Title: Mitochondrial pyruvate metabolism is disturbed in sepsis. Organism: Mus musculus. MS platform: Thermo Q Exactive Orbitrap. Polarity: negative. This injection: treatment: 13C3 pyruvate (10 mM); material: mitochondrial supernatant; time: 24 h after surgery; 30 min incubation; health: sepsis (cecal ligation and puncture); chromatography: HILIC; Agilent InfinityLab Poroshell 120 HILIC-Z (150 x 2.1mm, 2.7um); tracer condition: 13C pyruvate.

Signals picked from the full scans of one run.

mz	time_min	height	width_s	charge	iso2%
408.274	28.84	5.7e5	17	-	-
454.372	28.85	2.4e6	17	-	-
397.277	28.85	3.6e5	28	-	-
431.321	28.85	3.4e5	13	-	-
393.347	28.88	7.1e6	18	1	-
277.180	28.88	3.2e5	14	-	-
297.151	28.89	9.9e6	13	1	4
453.369	28.89	8.7e6	18	-	-
429.324	28.89	1.0e6	18	-	-
470.396	28.89	3.5e5	15	-	-
213.074	28.90	3.8e5	40	-	-
114.934	28.91	3.2e5	27	-	-
381.238	28.92	4.1e5	17	-	-
361.211	28.93	4.9e5	14	-	-
364.247	28.93	3.9e5	44	-	-
459.286	28.94	3.9e5	11	-	-
455.375	28.95	3.4e5	18	-	-
338.268	28.97	6.2e5	64	-	-
206.155	28.97	4.1e5	22	-	-
271.227	28.98	2.4e6	16	1	-
332.221	28.98	7.0e5	28	-	-
343.294	28.98	5.1e5	25	-	-
497.322	28.98	4.7e5	35	-	-
392.242	28.99	8.7e5	14	-	-
417.274	28.99	3.7e5	63	-	-
466.364	29.00	5.3e5	13	-	-
295.226	29.02	1.0e6	17	-	-
311.269	29.02	1.0e6	18	-	-
213.074	29.02	4.0e5	16	-	-
477.296	29.02	3.6e5	46	-	-
309.172	29.03	1.1e7	2	-	-
437.337	29.03	1.5e6	13	1	-
186.150	29.03	3.3e5	22	-	-
293.211	29.03	3.2e5	17	-	-
405.274	29.04	4.3e5	88	-	-
310.176	29.05	4.3e6	2	-	-
336.253	29.05	1.2e6	56	-	-
297.278	29.05	3.3e5	52	-	-
346.258	29.07	9.9e5	27	-	-
347.232	29.07	5.1e5	41	-	-
441.296	29.08	1.5e6	18	1	-
200.173	29.08	3.6e5	12	-	-
433.306	29.09	1.9e6	14	-	-
465.333	29.09	1.9e6	15	1	-
435.285	29.09	1.1e6	26	1	-
578.490	29.09	6.2e5	81	-	-
475.317	29.09	5.9e5	19	-	-
493.328	29.09	4.8e5	52	-	-
531.344	29.09	3.8e5	16	-	-
221.154	29.10	1.3e6	14	-	-
434.310	29.12	5.4e5	13	-	-
425.300	29.14	9.1e6	14	1	3
309.163	29.14	3.8e5	10	-	-
254.175	29.14	3.3e5	25	-	-
434.301	29.14	3.2e5	14	-	-
401.256	29.16	1.1e6	14	-	-
234.113	29.16	8.8e5	14	-	-
458.322	29.17	3.4e5	12	-	-
313.237	29.18	5.1e5	14	-	-
367.295	29.19	5.7e5	33	-	-
279.162	29.19	5.6e5	10	-	-
258.206	29.21	5.3e5	16	-	-
400.305	29.21	5.1e5	33	-	-
421.342	29.21	3.9e5	25	-	-
284.222	29.22	5.2e6	15	1	-
99.009	29.22	8.0e5	16	-	-
268.227	29.23	1.7e6	14	-	-
371.290	29.25	8.1e6	12	1	-
328.247	29.25	5.6e6	14	1	-
385.305	29.25	1.4e6	18	1	-
278.222	29.25	7.9e5	13	-	-
488.349	29.25	6.7e5	14	-	-
330.227	29.26	1.6e6	17	-	-
335.240	29.26	4.4e5	12	-	-
433.342	29.26	3.2e5	14	-	-
427.280	29.26	3.1e6	16	1	-
325.284	29.26	5.1e5	17	-	-
403.236	29.27	4.7e5	16	-	-
102.056	29.27	3.6e5	98	-	-
180.176	29.27	3.6e5	10	-	-
413.264	29.27	3.1e5	16	-	-
252.160	29.29	2.0e6	15	1	-
212.070	29.29	4.5e5	62	-	-
494.395	29.29	3.9e5	21	-	-
447.322	29.30	7.5e5	16	1	-
423.285	29.31	1.1e6	19	-	-
412.269	29.32	1.3e6	17	1	-
213.074	29.32	3.6e5	6	-	-
365.279	29.33	2.3e6	35	1	-
494.359	29.33	3.8e5	13	-	-
356.197	29.33	3.2e5	9	-	-
334.237	29.34	1.8e6	14	-	-
491.348	29.35	5.8e5	54	-	-
236.129	29.35	3.6e5	21	-	-
347.268	29.36	3.7e5	16	-	-
309.253	29.37	5.0e5	17	-	-
436.390	29.37	3.9e5	12	-	-
437.106	29.38	4.5e5	71	-	-
470.359	29.39	3.5e5	47	-	-
386.289	29.41	4.3e6	14	1	-
212.080	29.41	3.3e5	20	-	-
369.274	29.42	4.3e6	28	-	-
213.074	29.43	4.1e5	9	-	-
390.263	29.43	3.2e5	17	-	-
441.332	29.44	6.6e5	20	-	-
183.139	29.44	5.1e5	21	-	-
405.251	29.44	3.3e5	33	-	-
199.170	29.45	4.0e6	13	1	-
370.277	29.45	9.7e5	28	-	-
469.328	29.45	6.3e5	25	-	-
399.231	29.45	3.7e5	9	-	-
393.310	29.45	3.7e5	30	-	-
270.206	29.46	1.3e6	22	1	-
332.243	29.46	3.8e5	10	-	-
209.066	29.46	3.3e5	29	-	-
297.242	29.47	1.2e6	17	-	-
99.009	29.47	8.9e5	6	-	-
554.346	29.47	5.4e5	198	-	-
348.252	29.47	4.0e5	18	-	-
250.144	29.48	4.6e6	13	1	-
401.337	29.49	7.1e5	28	-	-
441.252	29.50	1.0e7	10	1	4
357.274	29.50	4.1e6	13	1	-
354.310	29.50	4.7e5	14	-	-
373.269	29.50	4.0e5	78	-	-
210.149	29.51	8.0e6	17	1	-
341.126	29.51	1.8e6	55	-	-
281.105	29.51	4.7e5	18	-	-
156.139	29.51	4.0e5	14	-	-
414.332	29.52	6.2e5	14	-	-
297.253	29.52	4.3e5	16	-	-
536.407	29.54	6.5e5	43	-	-
451.353	29.54	6.5e5	28	1	-
214.081	29.54	3.5e5	5	-	-
485.278	29.55	5.8e6	12	1	-
449.301	29.55	2.1e6	14	1	-
337.284	29.56	1.6e6	16	1	-
320.305	29.56	1.2e6	16	-	-
398.309	29.56	3.9e5	18	-	-
296.205	29.56	3.7e5	19	-	-
99.009	29.57	8.0e5	7	-	-
359.253	29.57	7.3e5	14	-	-
257.211	29.57	4.2e5	15	-	-
377.316	29.59	4.0e5	14	-	-
529.305	29.60	3.0e6	11	1	-
479.385	29.61	6.6e5	19	-	-
430.328	29.62	1.2e6	33	1	-
366.263	29.62	7.2e5	40	-	-
380.326	29.62	5.2e5	16	-	-
213.074	29.62	3.9e5	12	-	-
295.201	29.63	2.1e6	18	-	-
352.247	29.64	1.7e6	14	-	-
573.332	29.64	1.6e6	10	1	-
421.306	29.64	1.0e6	26	1	-
272.222	29.68	3.1e6	12	1	-
324.253	29.68	1.1e6	21	1	-
617.357	29.68	8.2e5	12	1	-
168.176	29.68	8.0e5	13	-	-
213.074	29.68	3.8e5	6	-	-
353.250	29.68	3.7e5	14	-	-
340.247	29.69	1.6e6	13	1	-
439.317	29.69	1.1e6	37	-	-
415.353	29.69	4.2e5	13	-	-
489.333	29.69	3.8e5	84	-	-
490.364	29.69	3.5e5	21	-	-
325.248	29.69	3.4e5	33	-	-
362.253	29.70	2.2e6	16	1	-
466.364	29.70	4.0e5	13	-	-
269.186	29.71	5.0e5	14	-	-
262.180	29.72	8.2e5	18	-	-
99.009	29.72	7.9e5	261	-	-
165.041	29.72	4.7e5	12	-	-
206.163	29.72	3.1e5	10	-	-
327.178	29.73	5.4e5	14	-	-
661.383	29.73	5.0e5	11	-	-
205.159	29.75	1.9e6	15	-	-
305.211	29.75	4.2e5	18	-	-
269.222	29.75	3.4e5	22	-	-
379.295	29.76	9.0e5	18	-	-
360.227	29.76	6.9e5	13	-	-
421.378	29.76	5.8e5	22	-	-
428.312	29.77	3.5e5	13	-	-
435.358	29.78	8.1e5	18	-	-
269.211	29.78	7.5e5	14	-	-
389.256	29.79	1.4e6	13	-	-
192.139	29.79	5.6e5	31	-	-
391.253	29.79	4.5e5	12	-	-
418.306	29.79	4.0e5	14	-	-
443.312	29.79	3.4e5	47	-	-
109.029	29.79	3.2e5	20	-	-
139.076	29.80	2.1e6	16	-	-
453.332	29.80	2.0e6	14	-	-
498.354	29.80	4.0e5	28	-	-
463.148	29.82	4.2e5	115	-	-
213.074	29.82	4.1e5	10	-	-
482.359	29.82	4.0e5	22	-	-
480.309	29.83	7.3e5	154	1	-
462.151	29.83	5.8e5	67	-	-
422.337	29.83	4.8e5	16	-	-
415.307	29.83	3.9e5	14	-	-
390.299	29.83	3.3e5	12	-	-
133.924	29.83	3.1e5	54	-	-
297.242	29.84	1.2e6	17	-	-
346.248	29.84	1.1e6	17	-	-
320.198	29.84	6.1e5	15	-	-
454.336	29.84	5.3e5	13	-	-
376.261	29.84	4.1e5	11	-	-
426.321	29.84	3.3e5	20	-	-
476.385	29.84	3.2e5	14	-	-
414.285	29.85	8.6e5	20	1	-
461.151	29.86	3.0e6	129	-	-
330.227	29.86	1.3e6	15	-	-
407.290	29.86	6.6e5	22	-	-
429.332	29.86	4.5e5	18	-	-
345.245	29.87	6.1e6	14	-	-
399.285	29.87	1.1e6	16	-	-
347.268	29.87	4.8e5	14	-	-
444.343	29.88	4.1e5	16	-	-
293.186	29.88	3.7e5	14	-	-
415.259	29.89	5.6e5	14	-	-
213.197	29.89	4.9e5	19	-	-
301.059	29.89	3.4e5	55	-	-
227.212	29.90	6.3e5	16	-	-
653.301	29.91	3.2e5	9	-	-
486.362	29.92	3.6e5	15	-	-
212.070	29.93	7.5e5	24	-	-
492.380	29.93	3.6e5	19	-	-
397.306	29.94	1.9e6	16	1	-
401.129	29.94	1.6e6	131	-	-
296.222	29.95	2.6e6	14	1	-
212.080	29.95	4.1e5	22	-	-
372.274	29.95	3.2e5	25	-	-
337.204	29.96	6.1e6	10	1	-
361.247	29.96	5.0e5	12	-	-
437.337	29.96	3.8e5	20	-	-
433.306	29.97	1.9e6	14	1	-
467.348	29.97	1.7e6	16	1	-
485.359	29.97	1.3e6	13	-	-
225.185	29.97	5.1e5	18	-	-
407.326	29.98	1.0e6	28	1	-
297.253	29.98	6.9e5	15	-	-
551.462	29.98	3.6e5	12	-	-
213.074	29.98	4.5e5	7	-	-
475.354	29.99	3.5e5	73	-	-
550.458	30.00	9.5e5	12	-	-
299.258	30.01	1.2e6	17	-	-
342.263	30.01	1.2e6	14	1	-
387.285	30.01	3.4e5	20	-	-
271.227	30.02	3.0e6	14	1	-
483.343	30.02	9.6e5	60	-	-
402.285	30.02	4.5e5	49	-	-
542.453	30.03	4.4e5	86	-	-
334.285	30.04	4.7e5	16	-	-
500.370	30.05	3.6e5	33	-	-
294.206	30.05	3.2e5	67	-	-
380.279	30.06	6.0e6	13	1	-
320.258	30.06	4.2e5	13	-	-
356.234	30.06	3.3e5	10	-	-
213.185	30.07	1.0e6	25	-	-
531.317	30.07	4.2e5	10	-	-
376.269	30.08	2.0e6	16	-	-
505.301	30.08	9.6e5	10	-	-
385.342	30.08	5.3e5	22	-	-
424.305	30.08	5.0e5	21	-	-
269.186	30.08	4.7e5	14	-	-
403.295	30.08	3.9e5	122	-	-
326.268	30.08	3.8e5	18	-	-
399.358	30.08	3.4e5	29	-	-
284.222	30.09	9.8e6	26	1	-
339.198	30.09	5.9e6	13	1	-
512.443	30.09	4.7e5	23	-	-
470.396	30.10	3.3e5	16	-	-
184.134	30.10	3.2e5	61	-	-
299.232	30.11	3.5e6	13	-	-
377.271	30.11	8.3e5	48	-	-
395.326	30.11	3.1e5	15	-	-
381.230	30.12	4.1e6	10	1	-
429.296	30.12	1.2e6	14	1	-
369.274	30.14	2.7e6	14	1	-
213.074	30.14	4.5e5	12	-	-
449.337	30.14	4.1e5	19	-	-
653.301	30.15	4.6e5	10	-	-
351.252	30.17	1.2e6	13	-	-
368.279	30.17	1.0e6	28	-	-
588.467	30.17	5.2e5	74	-	-
405.286	30.18	1.1e6	12	1	-
405.310	30.18	5.8e5	18	-	-
425.345	30.18	3.2e5	17	-	-
386.289	30.19	1.5e6	15	1	-
376.261	30.19	1.4e6	12	1	35
300.236	30.19	6.0e5	13	-	-
424.353	30.19	3.5e5	17	-	-
142.124	30.20	3.8e6	15	-	-
484.375	30.20	3.2e5	39	-	-
486.427	30.20	3.1e5	14	-	-
197.154	30.21	1.7e6	14	1	-
406.295	30.21	4.1e5	14	-	-
493.328	30.21	3.8e5	16	-	-
388.284	30.22	4.8e5	13	-	-
425.256	30.23	2.5e6	10	1	-
442.291	30.23	3.3e5	10	-	-
393.310	30.24	1.8e6	14	1	-
319.226	30.24	1.3e6	14	1	-
212.070	30.24	5.3e5	8	-	-
341.279	30.24	4.8e5	45	-	-
143.127	30.25	3.5e5	13	-	-
478.328	30.26	5.6e5	13	-	-
418.306	30.26	5.3e5	14	-	-
627.499	30.26	5.1e5	73	-	-
384.252	30.26	3.9e5	13	-	-
430.364	30.27	2.4e6	17	-	-
213.074	30.27	4.6e5	4	-	-
382.269	30.27	3.5e5	10	-	-
469.283	30.28	1.4e6	11	1	-
431.312	30.28	1.2e6	18	-	-
332.269	30.28	3.3e5	167	-	-
251.201	30.29	1.4e6	12	1	-
370.342	30.30	7.1e5	18	-	-
345.192	30.30	5.8e5	14	-	-
426.369	30.31	6.1e5	43	-	-
507.380	30.31	3.8e5	131	-	-
304.227	30.32	7.3e5	18	-	-
114.092	30.34	1.8e6	20	-	-
513.310	30.34	7.1e5	10	1	-
431.367	30.34	6.0e5	14	-	-
361.185	30.34	4.8e5	12	-	-
212.080	30.34	3.8e5	9	-	-
196.170	30.35	2.1e6	33	-	-
239.201	30.35	6.6e5	27	-	-
487.353	30.35	5.5e5	26	-	-
212.069	30.35	4.9e5	17	-	-
86.061	30.37	3.4e5	51	-	-
556.470	30.37	3.3e5	31	-	-
392.290	30.38	3.1e6	240	1	-
311.269	30.38	3.7e5	15	-	-
557.337	30.38	3.5e5	10	-	-
512.407	30.38	3.2e5	35	-	-
321.209	30.39	6.4e5	10	-	-
497.415	30.39	5.1e5	17	-	-
398.309	30.39	3.3e5	25	-	-
220.146	30.39	3.2e5	16	-	-
428.348	30.40	4.6e6	14	1	-
368.326	30.40	2.7e6	21	1	-
346.248	30.40	1.8e6	11	1	-
404.304	30.40	5.2e5	21	-	-
212.070	30.40	4.8e5	18	-	-
254.175	30.40	3.4e5	24	-	-
401.301	30.41	1.8e6	58	-	-
416.300	30.41	1.7e6	23	-	-
331.266	30.41	1.5e6	295	-	-
391.272	30.41	1.4e6	32	-	-
406.270	30.41	1.3e6	13	1	-
393.284	30.41	5.3e5	183	-	-
212.080	30.41	3.9e5	3	-	-
393.268	30.42	4.8e5	29	-	-
439.320	30.42	3.6e5	5	-	-
457.327	30.42	3.2e5	29	-	-
227.212	30.43	7.1e6	16	1	-
496.411	30.43	1.5e6	18	-	-
413.337	30.43	1.4e6	17	1	-
139.076	30.43	1.1e6	17	-	-
403.272	30.43	1.0e6	16	-	-
272.222	30.43	8.5e5	13	-	-
427.317	30.44	6.3e6	16	1	4
159.122	30.44	8.6e5	30	-	-
417.304	30.44	4.0e5	22	-	-
212.080	30.44	3.6e5	3	-	-
443.311	30.44	3.6e5	43	-	-
286.237	30.45	5.8e5	16	-	-
475.167	30.45	4.0e5	154	-	-
295.238	30.45	3.3e5	33	-	-
486.390	30.46	8.6e5	52	-	-
158.119	30.47	9.8e6	38	-	-
353.315	30.47	6.1e5	16	-	-
402.304	30.47	4.3e5	22	-	-
248.201	30.48	9.2e5	14	-	-
413.373	30.49	5.8e6	14	1	4
283.238	30.49	4.8e6	15	1	-
439.321	30.49	4.6e5	20	-	-
366.311	30.49	4.3e5	13	-	-
471.343	30.49	3.9e5	67	-	-
225.197	30.49	3.6e5	16	-	-
240.233	30.50	9.7e5	12	-	-
335.269	30.52	3.4e5	14	-	-
406.306	30.54	1.6e6	321	-	-
252.358	30.55	1.9e6	12	-	-
501.354	30.55	9.1e5	17	-	-
314.391	30.55	4.5e5	12	-	-
354.282	30.57	3.7e5	14	-	-
415.352	30.58	6.4e5	30	-	-
526.459	30.59	1.7e6	20	1	-
445.319	30.59	3.7e5	13	-	-
497.359	30.59	3.3e5	94	-	-
227.201	30.60	8.0e6	3	-	-
353.279	30.60	1.5e6	15	-	-
340.284	30.60	5.0e5	18	-	-
212.080	30.60	4.2e5	9	-	-
254.377	30.60	3.2e5	11	-	-
790.558	30.61	4.5e5	129	-	-
364.320	30.61	4.5e5	16	-	-
